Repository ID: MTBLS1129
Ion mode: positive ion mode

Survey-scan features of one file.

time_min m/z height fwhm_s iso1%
2.33 485.357 5.9e4 2 24
2.33 243.184 4.6e4 2 27
2.34 188.071 4.5e5 2 9
2.34 146.060 6.4e4 2 -
2.34 118.064 3.6e4 2 9
2.34 205.099 2.0e4 2 11
2.36 325.518 4.2e4 2 47
2.36 487.775 2.3e4 2 51
2.37 430.238 2.3e4 2 95
2.38 430.245 3.2e4 2 66
2.41 488.728 2.2e4 2 44
2.43 423.744 3.4e4 2 46
2.44 305.158 6.3e4 2 11
2.48 458.889 2.2e4 2 -
2.49 477.561 2.0e4 2 62
2.51 445.243 1.3e5 2 69
2.51 667.357 2.4e4 2 71
2.52 214.918 1.2e6 1 -
2.52 84.959 9.7e5 1 -
2.52 232.929 1.2e5 1 -
2.52 298.043 7.5e4 1 -
2.52 279.095 7.1e4 1 11
2.52 213.985 5.2e4 2 -
2.52 316.054 2.7e4 1 -
2.53 393.177 5.8e4 2 4
2.53 510.585 2.4e6 2 82
2.53 765.368 3.2e5 2 81
2.53 523.234 2.5e5 2 75
2.53 392.681 1.9e5 2 -
2.53 392.931 1.4e5 2 -
2.53 517.911 5.8e4 2 77
2.53 784.345 5.3e4 2 68
2.53 535.882 4.4e4 2 78
2.53 402.161 3.4e4 3 8
2.53 490.209 2.9e4 3 66
2.53 776.360 2.8e4 2 87
2.53 518.574 2.6e4 2 -
2.53 402.415 2.6e4 2 -
2.53 488.284 2.6e4 2 -
2.53 388.684 2.0e4 2 78
2.53 617.324 2.0e4 2 31
2.53 393.428 2.0e4 2 -
2.53 530.557 2.0e4 2 102
2.54 396.875 2.8e4 3 57
2.55 588.776 2.8e4 2 44
2.55 588.527 2.0e4 2 92
2.56 327.200 2.7e4 2 -
2.56 349.181 6.0e4 2 12
2.60 621.328 2.2e4 2 -
2.61 709.937 9.6e4 2 2
2.61 710.078 8.9e4 2 -
2.61 710.220 6.9e4 2 -
2.61 709.795 6.5e4 2 -
2.61 828.091 6.1e4 2 5
2.61 827.922 4.4e4 2 134
2.61 828.422 4.2e4 2 -
2.61 710.362 3.8e4 2 -
2.61 709.654 2.4e4 2 -
2.61 621.450 2.3e4 2 -
2.61 710.505 2.0e4 3 -
2.61 316.212 3.8e5 2 12
2.61 652.804 5.4e4 2 63
2.62 590.257 3.8e4 2 24
2.63 384.232 2.0e4 2 -
2.63 430.263 2.0e4 3 21
2.64 725.401 5.3e4 2 82
2.64 483.940 6.3e4 2 78
2.64 363.206 5.4e4 2 35
2.64 363.455 4.6e4 2 -
2.66 393.208 4.5e4 2 15
2.66 388.254 3.1e4 2 16
2.69 543.616 5.2e4 2 83
2.70 541.286 2.1e4 2 54
2.72 546.291 1.0e5 2 49
2.72 511.756 6.0e4 2 -
2.72 511.507 5.7e4 2 61
2.72 377.178 2.5e4 2 50
2.73 681.671 2.7e4 2 120
2.74 556.294 2.6e4 2 94
2.74 394.874 2.1e4 2 63
2.75 432.278 4.2e4 2 17
2.75 437.235 3.4e4 2 17
2.76 599.389 3.9e4 2 30
2.78 397.227 6.0e5 2 35
2.78 416.201 5.5e4 2 43
2.78 793.441 3.8e4 2 40
2.78 277.802 3.7e4 2 39
2.78 397.429 2.8e4 2 25
2.78 680.358 2.7e4 2 30
2.78 443.426 2.3e4 2 -
2.79 443.625 2.8e4 2 -
2.79 442.927 2.2e4 2 68
2.84 476.306 3.0e4 2 20
2.84 498.943 2.8e4 2 86
2.84 481.261 2.1e4 2 -
2.86 510.941 1.2e5 2 77
2.86 523.590 2.2e4 2 -
2.86 765.906 2.1e4 2 91
2.87 452.251 2.7e4 2 47
2.87 523.933 1.8e5 2 80
2.87 393.955 3.5e4 2 -
2.87 402.687 2.8e4 2 40
2.87 474.908 2.4e4 2 77
2.87 785.393 2.4e4 3 93
2.87 469.750 2.2e4 2 -
2.87 469.501 2.1e4 2 61
2.88 393.203 3.5e5 2 36
2.88 393.452 3.0e5 2 -
2.88 623.064 4.2e4 2 40
2.88 622.818 3.0e4 2 108
2.88 402.941 2.5e4 2 -
2.88 536.578 2.0e4 3 93
2.91 520.330 2.3e4 2 24
2.93 471.259 3.4e4 2 -
2.93 471.010 3.4e4 2 53
2.93 487.388 3.4e4 2 27
2.93 604.310 3.1e4 2 91
2.95 400.243 7.5e4 2 63
2.95 599.850 4.5e4 2 61
2.95 610.845 3.6e4 2 65
2.95 514.806 3.4e4 2 53
2.95 448.210 2.0e4 2 70
2.96 529.398 1.1e6 2 26
2.96 529.633 4.9e4 2 12
2.97 265.203 3.7e5 2 32
2.97 761.145 3.2e4 3 57
2.97 609.117 2.9e4 2 -
2.97 609.318 2.8e4 2 -
2.98 628.335 2.1e4 2 -
2.99 459.482 8.5e5 2 1
2.99 459.232 8.5e5 2 48
2.99 611.970 3.2e5 2 107
2.99 459.982 1.4e5 2 -
2.99 468.970 8.4e4 2 -
2.99 468.719 7.6e4 2 58
2.99 624.617 4.5e4 2 112
2.99 917.446 3.8e4 2 98
2.99 375.177 2.1e4 2 -
2.99 375.377 2.1e4 2 -
3.00 553.296 2.3e4 2 59
3.01 766.398 5.4e4 2 76
3.01 511.269 5.4e4 2 72
3.01 539.958 2.8e4 2 13
3.02 214.919 1.1e6 1 4
3.02 84.959 9.9e5 1 -
3.02 344.878 1.9e5 2 -
3.02 232.929 1.1e5 2 -
3.02 279.095 6.6e4 1 17
3.02 298.043 6.0e4 2 -
3.02 403.181 2.6e4 2 -
3.03 594.824 1.6e5 2 53
3.03 409.535 4.5e4 2 58
3.03 613.793 2.3e4 2 56
3.03 627.796 2.0e4 3 58
3.04 553.951 2.0e4 2 98
3.06 540.042 6.4e4 2 -
3.06 539.792 4.9e4 2 76
3.09 595.317 5.7e4 2 61
3.09 757.108 2.3e4 2 50
3.09 409.862 2.0e4 2 58
3.09 756.849 2.2e4 2 72
3.12 470.761 1.2e6 2 55
3.12 326.826 1.1e5 2 48
3.12 489.735 8.5e4 2 53
3.12 470.983 6.3e4 2 34
3.12 680.359 5.6e4 2 29
3.12 940.511 4.9e4 2 49
3.12 481.747 2.7e4 2 51
3.15 711.028 1.4e5 2 102
3.15 723.676 4.8e4 2 112
3.15 718.351 3.2e4 3 98
3.15 239.088 2.9e4 3 11
3.16 904.883 6.4e4 2 85
3.16 543.261 4.5e4 2 -
3.16 543.011 4.1e4 2 73
3.16 616.243 4.0e4 2 82
3.17 182.191 3.6e4 2 13
3.21 735.069 2.3e4 2 135
3.21 430.243 3.9e4 2 22
3.26 259.199 2.3e4 2 15
3.31 602.851 2.6e4 2 60
3.33 987.727 1.1e5 2 11
3.33 987.477 1.1e5 2 81
3.33 988.229 5.1e4 2 -
3.33 987.225 4.5e4 2 -
3.33 797.975 2.8e4 2 8
3.33 798.172 2.6e4 2 6
3.33 797.773 2.3e4 2 19
3.35 240.150 2.1e4 2 -
3.36 536.283 8.3e5 2 54
3.36 370.507 8.6e4 2 58
3.36 555.252 5.3e4 2 57
3.36 536.517 4.0e4 2 38
3.36 547.267 2.3e4 2 67
3.44 873.939 2.3e4 2 97
3.52 214.918 1.1e6 1 4
3.52 84.959 9.0e5 1 -
3.52 186.923 2.0e5 1 -
3.52 232.929 1.0e5 1 -
3.52 298.043 5.1e4 1 -
3.54 218.212 6.5e4 2 10
3.62 233.080 1.5e5 2 9
3.63 646.576 2.5e5 2 40
3.63 646.327 1.5e5 2 127
3.63 656.060 3.3e4 3 50
3.63 656.312 2.9e4 2 -
3.63 525.052 2.6e4 2 -
3.63 525.250 2.1e4 3 -
3.63 861.425 5.9e4 2 153
3.71 97.992 5.2e4 216 -
3.77 914.098 3.9e4 3 10
3.77 914.297 3.7e4 3 -
3.77 761.744 3.2e4 3 124
3.77 762.252 2.4e4 2 -
3.78 761.913 4.1e4 3 -
3.78 913.890 3.0e4 2 -
3.78 914.494 2.5e4 2 -
4.01 214.918 9.8e5 1 4
4.01 84.959 9.2e5 1 -
4.01 344.878 1.8e5 1 -
4.01 232.928 8.8e4 1 -
4.01 279.096 4.8e4 2 -
4.01 298.044 4.4e4 1 -
4.27 246.244 1.5e5 2 13
4.28 435.167 7.8e4 2 17
4.28 187.127 3.6e4 3 10
4.28 479.142 2.3e4 3 21
4.31 261.110 6.9e4 3 -
4.39 261.110 1.8e5 3 11
4.51 214.919 9.8e5 1 -
4.51 84.959 9.0e5 1 -
4.51 232.929 8.9e4 1 -
4.51 279.094 4.3e4 1 -
4.51 298.044 3.7e4 2 -
4.62 130.967 3.0e4 159 -
4.64 250.177 2.0e4 4 14
4.66 158.156 1.1e5 3 9
4.70 142.977 4.1e4 270 -
4.73 292.153 2.0e4 3 15
4.89 274.276 4.7e5 2 13
4.90 299.183 3.4e4 3 14
4.92 230.249 2.7e4 2 15
4.95 290.271 9.8e4 2 14
5.01 214.918 1.0e6 1 -
5.01 84.959 8.6e5 1 -
5.01 344.878 1.9e5 2 -
5.01 232.928 9.9e4 1 -
5.01 279.094 4.7e4 1 4
5.01 298.043 4.2e4 1 -
5.02 125.987 2.0e5 329 3
5.08 288.291 2.9e4 2 16
5.11 242.285 2.2e5 2 14
5.21 230.249 2.5e4 3 14
5.33 387.322 5.2e4 3 20
5.41 437.193 2.2e4 3 23
5.43 429.365 2.3e4 3 25
5.45 459.248 6.3e5 3 19
5.45 459.465 2.9e4 3 6
5.45 238.109 2.7e4 3 24
5.45 475.221 1.5e5 3 19
5.48 413.337 6.5e4 3 22
5.49 302.305 4.0e4 3 19
5.51 214.918 1.0e6 1 -
5.51 84.959 8.6e5 1 -
5.51 232.928 9.2e4 2 -
5.51 298.042 3.6e4 1 -
5.51 88.952 2.7e4 2 -
5.61 354.284 8.8e4 3 15
5.61 359.239 8.0e4 3 15
5.62 337.105 1.5e5 3 14
5.65 81.521 2.5e4 177 -
5.71 282.281 9.5e4 3 18
5.80 372.310 3.2e4 3 21
5.84 299.218 3.7e4 3 14
5.86 511.157 2.1e4 3 24
5.90 502.293 2.4e4 3 25
5.97 398.326 2.2e4 3 -
5.99 502.292 9.8e4 3 21
6.01 214.918 9.7e5 1 4
6.01 84.959 8.4e5 1 -
6.01 195.974 6.9e4 2 -
6.01 279.095 4.9e4 3 -
6.01 298.043 3.2e4 2 -
6.01 88.952 2.6e4 2 -
6.01 362.887 2.5e4 2 -
6.02 291.646 2.7e4 3 32
6.02 544.341 1.2e5 3 24
6.02 520.341 1.2e5 3 22
6.02 104.107 4.8e4 3 5
6.02 459.357 3.1e4 3 26
6.02 279.647 2.7e4 3 27
6.11 424.342 3.2e4 3 21
6.17 496.339 1.0e5 3 20
6.26 752.514 5.9e4 3 36
6.27 269.210 5.8e4 2 14
6.27 313.235 2.1e5 3 14
6.28 454.295 6.9e4 3 19
6.28 357.260 3.6e4 3 18
6.28 713.442 3.2e4 3 34
6.28 708.488 1.5e5 3 32
6.30 664.462 2.8e5 3 28
6.30 669.418 5.4e4 3 28
6.31 309.622 2.4e4 3 31
6.31 496.343 1.7e6 3 18
6.31 267.648 2.1e5 3 23
6.31 518.322 1.7e5 3 19
6.31 496.567 7.7e4 3 12
6.31 580.292 4.8e4 3 -
6.31 276.650 2.7e4 4 -
6.31 496.745 2.3e4 3 -
6.32 620.435 3.9e5 3 27
6.32 104.107 1.1e5 4 4
6.32 276.654 2.8e4 4 34
6.32 625.391 7.2e4 4 30
6.33 576.411 4.4e5 4 25
6.33 581.367 9.9e4 4 27
6.33 402.357 2.9e4 3 24
6.35 532.387 4.1e5 4 23
6.35 537.341 1.3e5 4 24
6.35 400.341 2.0e5 3 20
6.35 332.332 4.0e4 3 25
6.35 515.358 2.3e4 4 -
6.36 488.357 2.5e5 4 22
6.36 493.315 2.0e5 4 22
6.36 471.331 2.9e4 4 -
6.37 421.234 4.7e4 4 18
6.37 449.289 2.1e5 4 20
6.37 444.332 1.2e5 4 21
6.37 427.306 3.4e4 4 -
6.38 405.261 2.2e5 4 18
6.38 361.235 1.5e5 4 17
6.38 472.361 2.7e4 4 28
6.38 383.279 2.5e4 4 -
6.38 428.334 2.3e4 5 25
6.38 317.207 2.4e4 4 18
6.44 480.311 1.0e5 3 20
6.46 426.359 1.7e5 3 19
6.47 522.356 2.8e5 3 21
6.47 280.653 4.5e4 3 29
6.47 544.338 2.6e4 3 25
6.47 438.298 3.9e5 3 17
6.47 280.657 4.6e4 3 29
6.47 238.627 2.7e4 4 22
6.47 460.280 2.6e4 3 21
6.48 104.106 5.2e4 5 6
6.48 482.359 2.0e4 4 27
6.50 530.325 2.2e4 3 25
6.51 214.918 1.1e6 1 -
6.51 84.959 8.6e5 1 -
6.51 232.928 9.9e4 1 -
6.51 298.043 4.0e4 2 -
6.55 383.205 2.1e5 3 15
6.56 411.094 2.8e4 3 32
6.62 464.315 1.6e5 4 20
6.62 358.367 9.4e4 3 21
6.70 327.252 2.9e5 3 13
6.70 283.223 1.1e5 3 12
6.70 371.272 3.0e4 4 19
6.84 428.373 1.3e5 3 20
6.88 482.324 2.0e4 4 22
6.89 454.389 4.6e4 3 25
6.90 524.372 5.3e4 3 25
7.00 425.215 2.5e5 3 14
7.01 214.918 9.8e5 2 -
7.01 84.959 8.2e5 1 -
7.01 344.877 1.8e5 2 -
7.01 279.094 5.2e4 1 -
7.02 260.638 3.2e4 3 33
7.03 482.326 5.9e5 4 18
7.03 504.305 7.0e4 4 20
7.03 464.312 4.0e4 4 22
7.03 341.303 3.2e4 4 22
7.03 482.546 2.4e4 3 -
7.05 546.353 3.0e5 3 19
7.05 524.372 1.5e6 3 20
7.05 104.106 1.0e5 4 4
7.05 524.602 5.8e4 3 11
7.06 281.662 9.6e4 4 27
7.06 608.323 2.3e4 4 32
7.22 466.328 3.8e5 3 18
7.26 485.112 3.3e4 3 40
7.46 367.194 2.0e4 3 22
7.46 329.246 8.6e4 3 19
7.51 84.959 7.8e5 1 -
7.51 284.297 2.7e4 3 -
7.55 735.398 8.7e5 3 38
7.55 735.670 2.7e4 3 6
7.56 719.696 2.9e5 3 22
7.56 719.806 1.2e5 2 -
7.56 719.910 1.1e5 3 25
7.56 720.042 8.0e4 3 56
7.56 368.199 3.6e4 3 43
7.56 721.218 2.6e4 1 -
7.56 377.185 2.4e4 3 44
7.56 719.427 4.1e6 4 61
7.56 742.501 9.1e5 3 34
7.56 714.469 7.1e5 3 35
7.56 473.193 6.2e5 3 19
7.56 307.127 1.8e5 3 12
7.56 455.181 3.7e4 3 24
